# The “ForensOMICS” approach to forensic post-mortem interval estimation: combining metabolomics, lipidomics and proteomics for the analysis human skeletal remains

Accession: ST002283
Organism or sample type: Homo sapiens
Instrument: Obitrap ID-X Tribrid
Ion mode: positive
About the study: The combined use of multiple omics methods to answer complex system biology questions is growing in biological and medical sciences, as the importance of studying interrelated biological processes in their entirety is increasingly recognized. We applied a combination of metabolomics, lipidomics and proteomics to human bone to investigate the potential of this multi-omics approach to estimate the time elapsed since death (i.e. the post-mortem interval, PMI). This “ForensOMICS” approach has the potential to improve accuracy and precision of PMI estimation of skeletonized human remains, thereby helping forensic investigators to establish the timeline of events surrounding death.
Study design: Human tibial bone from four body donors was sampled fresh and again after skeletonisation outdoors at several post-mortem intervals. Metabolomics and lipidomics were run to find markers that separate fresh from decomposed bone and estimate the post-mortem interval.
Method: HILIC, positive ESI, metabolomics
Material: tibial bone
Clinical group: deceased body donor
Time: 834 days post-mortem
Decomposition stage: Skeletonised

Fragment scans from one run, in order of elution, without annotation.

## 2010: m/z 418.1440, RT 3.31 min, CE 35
No. | Mass | RelativeIntensity
:-: | :-: | :-:
1 | 87.0996 | 918
2 | 98.0555 | 876
3 | 127.9699 | 865
4 | 258.0280 | 999

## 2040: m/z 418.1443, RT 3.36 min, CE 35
No. | Mass | RelativeIntensity
:-: | :-: | :-:
1 | 66.2467 | 101
2 | 67.3442 | 100
3 | 90.7485 | 117
4 | 91.1346 | 110
5 | 91.6797 | 107
6 | 98.1943 | 112
7 | 102.5460 | 121
8 | 122.5459 | 112
9 | 151.2667 | 114
10 | 154.3028 | 126
11 | 163.4550 | 120
12 | 173.4609 | 999
13 | 195.5410 | 125
14 | 293.4214 | 136
15 | 346.4618 | 115

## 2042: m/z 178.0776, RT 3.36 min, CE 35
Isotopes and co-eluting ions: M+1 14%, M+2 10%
No. | Mass | RelativeIntensity
:-: | :-: | :-:
1 | 88.0210 | 999
2 | 105.9154 | 397
3 | 133.0506 | 551
4 | 144.0922 | 427
5 | 146.8210 | 396

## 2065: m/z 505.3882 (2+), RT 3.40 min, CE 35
No. | Mass | RelativeIntensity
:-: | :-: | :-:
1 | 133.0851 | 698
2 | 150.8415 | 118
3 | 164.4845 | 113
4 | 173.4579 | 999
5 | 173.4670 | 212
6 | 175.0963 | 102
7 | 177.1113 | 171
8 | 199.1246 | 125
9 | 206.0261 | 132
10 | 221.1368 | 238
11 | 237.0049 | 132
12 | 239.9535 | 118
13 | 265.1635 | 141
14 | 297.1165 | 119
15 | 362.2213 | 198
16 | 362.7227 | 176
17 | 503.3056 | 130
18 | 547.3298 | 255
19 | 656.9851 | 122
20 | 799.2908 | 126
21 | 845.9136 | 157
22 | 977.8888 | 133

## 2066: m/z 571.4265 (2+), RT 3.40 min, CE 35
No. | Mass | RelativeIntensity
:-: | :-: | :-:
1 | 128.2594 | 198
2 | 133.0853 | 999
3 | 147.3340 | 242
4 | 147.3433 | 292
5 | 147.3529 | 332
6 | 147.3629 | 369
7 | 147.3712 | 308
8 | 173.4560 | 274
9 | 173.4634 | 356
10 | 177.1033 | 216
11 | 177.1114 | 589
12 | 178.1147 | 226
13 | 221.1377 | 325
14 | 311.4284 | 208
15 | 405.0772 | 243
16 | 442.9874 | 254
17 | 445.1066 | 251
18 | 513.2264 | 244
19 | 513.4028 | 234
20 | 531.2383 | 235
21 | 692.6033 | 262
22 | 754.0903 | 250

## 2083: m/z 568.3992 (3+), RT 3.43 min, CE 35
No. | Mass | RelativeIntensity
:-: | :-: | :-:
1 | 143.9108 | 322
2 | 147.3436 | 495
3 | 147.3519 | 699
4 | 147.3608 | 999
5 | 147.3703 | 543
6 | 147.3790 | 345
7 | 147.7633 | 297
8 | 171.4699 | 439
9 | 173.4595 | 877
10 | 177.1117 | 413
11 | 284.0721 | 419
12 | 321.3023 | 420
13 | 333.5110 | 410
14 | 345.6371 | 388
15 | 414.0511 | 401
16 | 461.6512 | 461
17 | 551.4495 | 991
18 | 667.9103 | 527
19 | 760.1182 | 408
20 | 1166.4492 | 464

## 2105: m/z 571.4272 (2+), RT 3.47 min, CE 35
No. | Mass | RelativeIntensity
:-: | :-: | :-:
1 | 110.0871 | 122
2 | 117.0901 | 128
3 | 117.4813 | 110
4 | 133.0852 | 999
5 | 134.0885 | 115
6 | 146.8448 | 121
7 | 147.3475 | 132
8 | 147.3562 | 351
9 | 147.3661 | 276
10 | 147.3747 | 186
11 | 147.3855 | 194
12 | 150.2952 | 144
13 | 152.5259 | 141
14 | 153.1598 | 125
15 | 172.2940 | 145
16 | 173.4621 | 322
17 | 177.1113 | 420
18 | 186.2473 | 157
19 | 396.4258 | 180
20 | 406.9576 | 164
21 | 749.4200 | 185
22 | 990.2501 | 204

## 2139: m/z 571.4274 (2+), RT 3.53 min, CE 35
No. | Mass | RelativeIntensity
:-: | :-: | :-:
1 | 113.3886 | 73
2 | 114.4861 | 83
3 | 120.3062 | 94
4 | 133.0852 | 790
5 | 133.0905 | 137
6 | 144.0114 | 81
7 | 153.5013 | 86
8 | 154.0961 | 101
9 | 155.0990 | 115
10 | 156.2587 | 88
11 | 166.4405 | 88
12 | 173.4582 | 999
13 | 177.1113 | 289
14 | 196.7844 | 130
15 | 199.1248 | 107
16 | 221.1372 | 254
17 | 377.7526 | 108
18 | 450.4251 | 130
19 | 675.0969 | 143
20 | 680.4087 | 122
21 | 897.0272 | 120
22 | 949.7143 | 176

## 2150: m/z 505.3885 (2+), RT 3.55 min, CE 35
No. | Mass | RelativeIntensity
:-: | :-: | :-:
1 | 132.0084 | 107
2 | 133.0851 | 821
3 | 139.0444 | 108
4 | 158.2165 | 119
5 | 173.4580 | 999
6 | 173.4682 | 202
7 | 173.9855 | 128
8 | 177.1115 | 375
9 | 181.4546 | 154
10 | 191.5655 | 116
11 | 208.3288 | 116
12 | 221.1371 | 221
13 | 274.7729 | 140
14 | 278.6640 | 132
15 | 301.7928 | 125
16 | 314.8399 | 167
17 | 324.6053 | 154
18 | 362.2221 | 350
19 | 371.2307 | 145
20 | 417.8096 | 152
21 | 444.7243 | 144
22 | 547.3267 | 173

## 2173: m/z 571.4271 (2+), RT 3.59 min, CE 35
No. | Mass | RelativeIntensity
:-: | :-: | :-:
1 | 114.4649 | 98
2 | 129.8079 | 94
3 | 133.0851 | 746
4 | 162.4611 | 110
5 | 173.4611 | 999
6 | 174.0678 | 102
7 | 177.1110 | 412
8 | 199.1245 | 137
9 | 208.5393 | 100
10 | 209.2711 | 118
11 | 213.3041 | 97
12 | 221.1373 | 236
13 | 221.6390 | 117
14 | 248.8088 | 124
15 | 296.1603 | 134
16 | 341.3423 | 165
17 | 374.2015 | 128
18 | 394.8670 | 124
19 | 429.2614 | 102
20 | 452.8496 | 110
21 | 493.1520 | 129
22 | 506.9372 | 108

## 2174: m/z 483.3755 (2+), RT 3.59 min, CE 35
No. | Mass | RelativeIntensity
:-: | :-: | :-:
1 | 99.2480 | 160
2 | 99.8470 | 145
3 | 105.3673 | 158
4 | 107.8202 | 138
5 | 116.0226 | 160
6 | 133.0853 | 899
7 | 142.8111 | 206
8 | 173.4570 | 999
9 | 173.4662 | 369
10 | 228.9323 | 235
11 | 231.6019 | 223
12 | 239.6684 | 229
13 | 258.4302 | 254
14 | 305.8574 | 279
15 | 305.8790 | 263
16 | 381.3744 | 275
17 | 570.5759 | 288
18 | 732.2744 | 264

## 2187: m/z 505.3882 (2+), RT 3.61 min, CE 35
No. | Mass | RelativeIntensity
:-: | :-: | :-:
1 | 133.0853 | 999
2 | 136.0753 | 194
3 | 147.3500 | 198
4 | 147.3602 | 313
5 | 147.3705 | 221
6 | 147.3805 | 195
7 | 147.3881 | 152
8 | 173.4564 | 220
9 | 173.4636 | 278
10 | 177.1115 | 661
11 | 221.1374 | 242
12 | 224.5557 | 169
13 | 226.9572 | 199
14 | 353.9559 | 183
15 | 362.2218 | 410
16 | 488.3628 | 218
17 | 529.1343 | 180
18 | 547.3290 | 194
19 | 591.3582 | 281
20 | 635.3868 | 232
21 | 737.3203 | 223
22 | 897.2156 | 185
